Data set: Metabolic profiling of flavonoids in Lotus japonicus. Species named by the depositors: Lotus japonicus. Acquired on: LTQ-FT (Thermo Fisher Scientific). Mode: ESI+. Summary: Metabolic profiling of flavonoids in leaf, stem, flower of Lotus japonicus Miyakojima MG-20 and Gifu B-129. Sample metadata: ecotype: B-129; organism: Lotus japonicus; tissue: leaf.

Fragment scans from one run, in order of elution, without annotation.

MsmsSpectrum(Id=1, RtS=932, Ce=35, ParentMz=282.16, data=[
    (162.89, 11.2),
    (226.25, 4.1),
    (228.90, 100.0),
    (230.01, 5.4),
    (246.95, 8.7),
    (265.05, 6.3)
])

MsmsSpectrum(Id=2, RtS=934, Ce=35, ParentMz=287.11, data=[
    (171.06, 50.3),
    (174.96, 32.4),
    (199.03, 29.9),
    (201.09, 57.6),
    (228.42, 52.4),
    (241.22, 25.9),
    (242.11, 30.2),
    (244.21, 53.4),
    (245.07, 87.5),
    (268.20, 69.8),
    (269.13, 100.0),
    (270.09, 48.6),
    (276.63, 49.8),
    (279.16, 30.2)
])

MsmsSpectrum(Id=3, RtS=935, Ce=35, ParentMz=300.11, data=[
    (137.05, 15.3),
    (170.17, 13.7),
    (184.97, 100.0),
    (236.26, 10.0),
    (241.50, 23.8),
    (242.17, 48.4),
    (243.18, 9.8),
    (253.14, 7.8),
    (256.85, 10.4),
    (257.98, 7.4),
    (273.21, 27.4),
    (281.10, 16.9),
    (282.03, 7.7),
    (283.18, 23.5)
])

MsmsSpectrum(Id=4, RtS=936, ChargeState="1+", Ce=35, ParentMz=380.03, data=[
    (251.15, 5.0),
    (310.02, 20.3),
    (311.01, 39.6),
    (311.99, 100.0),
    (313.09, 12.1)
])

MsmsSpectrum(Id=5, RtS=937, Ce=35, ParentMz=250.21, data=[
    (100.95, 5.3),
    (114.98, 29.8),
    (117.07, 8.7),
    (173.03, 100.0),
    (174.01, 9.7),
    (175.07, 8.4),
    (230.87, 4.5)
])

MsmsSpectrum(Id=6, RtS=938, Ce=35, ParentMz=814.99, data=[
    (242.09, 7.3),
    (343.90, 17.0),
    (346.01, 15.3),
    (347.87, 6.4),
    (437.94, 100.0),
    (439.02, 24.8),
    (439.98, 99.2),
    (441.01, 11.2),
    (441.94, 20.0),
    (455.58, 11.2),
    (457.05, 10.5),
    (531.89, 15.6),
    (534.01, 10.4),
    (617.17, 9.4)
])

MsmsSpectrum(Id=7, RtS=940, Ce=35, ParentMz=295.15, data=[
    (249.07, 100.0),
    (250.10, 13.8),
    (278.08, 13.2)
])

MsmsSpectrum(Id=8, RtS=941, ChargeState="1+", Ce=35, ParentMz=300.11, data=[
    (137.07, 18.7),
    (185.05, 100.0),
    (186.11, 9.0),
    (217.95, 4.6),
    (239.67, 10.0),
    (240.81, 4.8),
    (241.66, 10.1),
    (254.96, 7.5),
    (271.06, 4.4),
    (273.14, 10.7),
    (281.12, 4.6),
    (283.07, 22.9)
])

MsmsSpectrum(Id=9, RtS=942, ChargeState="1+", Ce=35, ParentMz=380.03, data=[
    (309.95, 15.9),
    (310.94, 41.7),
    (311.90, 100.0),
    (312.91, 12.2)
])

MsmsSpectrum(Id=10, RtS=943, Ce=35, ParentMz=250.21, data=[
    (101.03, 5.6),
    (114.99, 30.4),
    (117.05, 10.3),
    (172.98, 100.0),
    (174.03, 12.9),
    (174.98, 8.2),
    (230.95, 5.3)
])

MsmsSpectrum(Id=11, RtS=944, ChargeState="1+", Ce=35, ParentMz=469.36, data=[
    (235.28, 100.0),
    (245.22, 19.7),
    (296.94, 20.0),
    (330.99, 19.1),
    (340.11, 58.5),
    (374.24, 41.2),
    (397.61, 19.5),
    (424.22, 35.1),
    (425.11, 30.9),
    (426.14, 24.6),
    (427.74, 31.2),
    (451.08, 46.3),
    (452.04, 45.6),
    (453.09, 44.0)
])

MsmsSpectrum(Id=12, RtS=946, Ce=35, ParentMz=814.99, data=[
    (242.01, 8.1),
    (343.97, 15.9),
    (345.96, 16.0),
    (437.91, 100.0),
    (438.94, 16.5),
    (439.94, 95.1),
    (440.98, 9.7),
    (441.93, 24.3),
    (455.13, 7.1),
    (455.74, 9.0),
    (532.02, 18.7),
    (534.00, 17.1),
    (617.07, 11.2),
    (738.02, 7.1)
])

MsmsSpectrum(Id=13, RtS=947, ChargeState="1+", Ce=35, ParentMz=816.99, data=[
    (242.20, 5.2),
    (244.04, 4.2),
    (343.95, 9.1),
    (346.12, 13.4),
    (347.98, 5.7),
    (437.99, 39.4),
    (439.14, 8.1),
    (440.01, 100.0),
    (441.08, 16.1),
    (442.02, 37.5),
    (443.04, 5.0),
    (457.54, 10.9),
    (531.93, 7.6),
    (533.94, 15.4)
])

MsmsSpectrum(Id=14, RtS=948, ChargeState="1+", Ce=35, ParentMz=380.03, data=[
    (309.99, 21.0),
    (310.98, 41.9),
    (311.99, 100.0),
    (313.08, 11.3)
])

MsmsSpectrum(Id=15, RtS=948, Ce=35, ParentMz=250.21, data=[
    (100.98, 5.9),
    (114.95, 31.6),
    (117.03, 11.5),
    (172.96, 100.0),
    (173.98, 11.5),
    (175.04, 7.9),
    (230.97, 4.3)
])

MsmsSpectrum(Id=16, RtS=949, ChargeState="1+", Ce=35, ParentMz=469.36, data=[
    (235.23, 81.3),
    (306.99, 24.0),
    (309.17, 20.1),
    (340.06, 43.7),
    (349.02, 23.1),
    (374.33, 21.2),
    (399.16, 27.9),
    (408.96, 100.0),
    (409.98, 40.5),
    (423.07, 42.2),
    (425.13, 29.5),
    (451.11, 30.6),
    (452.05, 30.2),
    (452.99, 23.3)
])

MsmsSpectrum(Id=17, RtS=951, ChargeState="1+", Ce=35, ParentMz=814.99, data=[
    (242.16, 10.8),
    (344.01, 20.8),
    (346.00, 19.7),
    (438.01, 94.9),
    (439.16, 18.7),
    (440.02, 100.0),
    (440.97, 10.7),
    (442.01, 19.8),
    (455.68, 10.7),
    (457.63, 8.7),
    (532.08, 13.2),
    (532.96, 4.5),
    (533.95, 13.4),
    (619.07, 6.4)
])

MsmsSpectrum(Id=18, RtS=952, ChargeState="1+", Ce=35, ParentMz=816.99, data=[
    (242.09, 5.8),
    (343.90, 10.5),
    (345.89, 13.8),
    (348.09, 6.0),
    (437.94, 42.0),
    (438.95, 7.5),
    (439.95, 100.0),
    (440.95, 15.8),
    (441.92, 33.4),
    (443.07, 4.9),
    (457.69, 10.6),
    (531.98, 7.5),
    (533.95, 14.4),
    (536.06, 5.2)
])

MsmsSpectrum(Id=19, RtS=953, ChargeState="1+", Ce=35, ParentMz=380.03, data=[
    (309.96, 21.7),
    (310.93, 44.0),
    (311.95, 100.0),
    (312.93, 12.9)
])

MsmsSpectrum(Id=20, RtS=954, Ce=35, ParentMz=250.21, data=[
    (100.97, 5.5),
    (114.97, 30.7),
    (116.98, 12.5),
    (172.98, 100.0),
    (174.14, 11.5),
    (175.07, 8.4),
    (230.90, 6.0)
])

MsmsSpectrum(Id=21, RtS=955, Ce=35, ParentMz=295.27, data=[
    (249.04, 100.0),
    (250.04, 14.2),
    (278.13, 18.8)
])

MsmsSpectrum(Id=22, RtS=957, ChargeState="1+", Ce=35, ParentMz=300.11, data=[
    (111.10, 10.4),
    (185.08, 92.8),
    (253.23, 11.6),
    (255.30, 12.5),
    (259.74, 15.6),
    (261.75, 16.7),
    (273.22, 100.0),
    (277.32, 10.3),
    (281.01, 35.7),
    (282.02, 15.8),
    (283.04, 44.8),
    (289.82, 15.2),
    (290.82, 12.8),
    (292.05, 10.0)
])

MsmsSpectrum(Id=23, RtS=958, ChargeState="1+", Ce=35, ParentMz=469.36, data=[
    (235.16, 100.0),
    (236.57, 11.7),
    (289.40, 11.6),
    (297.15, 16.9),
    (330.68, 13.7),
    (331.85, 16.7),
    (340.16, 18.8),
    (422.93, 13.8),
    (424.03, 15.7),
    (427.90, 15.0),
    (429.01, 24.6),
    (451.23, 49.7),
    (452.11, 32.6),
    (453.28, 19.3)
])

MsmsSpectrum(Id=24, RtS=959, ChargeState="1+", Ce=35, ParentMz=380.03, data=[
    (309.94, 21.1),
    (310.91, 41.2),
    (311.92, 100.0),
    (312.88, 12.8)
])

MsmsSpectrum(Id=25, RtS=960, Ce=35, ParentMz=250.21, data=[
    (100.97, 5.8),
    (114.96, 28.9),
    (117.07, 10.5),
    (173.02, 100.0),
    (174.10, 10.6),
    (175.02, 6.2),
    (230.88, 5.1)
])

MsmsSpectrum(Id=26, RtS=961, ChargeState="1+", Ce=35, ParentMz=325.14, data=[
    (145.06, 100.0),
    (146.08, 10.0),
    (163.03, 11.3),
    (268.16, 44.0),
    (269.11, 7.8)
])

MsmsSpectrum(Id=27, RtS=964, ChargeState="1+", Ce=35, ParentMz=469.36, data=[
    (235.07, 100.0),
    (237.14, 21.5),
    (297.03, 28.4),
    (422.95, 27.4),
    (423.99, 19.1),
    (425.47, 22.0),
    (428.01, 23.1),
    (428.97, 23.6),
    (432.48, 15.3),
    (435.23, 19.4),
    (451.04, 37.3),
    (452.38, 49.8),
    (453.28, 23.6),
    (460.01, 18.7)
])

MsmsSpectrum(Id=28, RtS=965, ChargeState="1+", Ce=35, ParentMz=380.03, data=[
    (309.94, 16.9),
    (310.97, 40.5),
    (311.95, 100.0),
    (312.95, 12.0)
])

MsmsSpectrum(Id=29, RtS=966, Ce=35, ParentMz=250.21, data=[
    (101.00, 5.1),
    (114.91, 31.4),
    (117.01, 8.5),
    (173.01, 100.0),
    (173.98, 11.5),
    (174.97, 8.4),
    (230.99, 5.5)
])

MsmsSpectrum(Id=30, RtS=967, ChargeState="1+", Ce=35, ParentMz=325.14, data=[
    (145.08, 100.0),
    (146.13, 9.4),
    (163.15, 9.5),
    (268.14, 39.3),
    (269.13, 8.3)
])
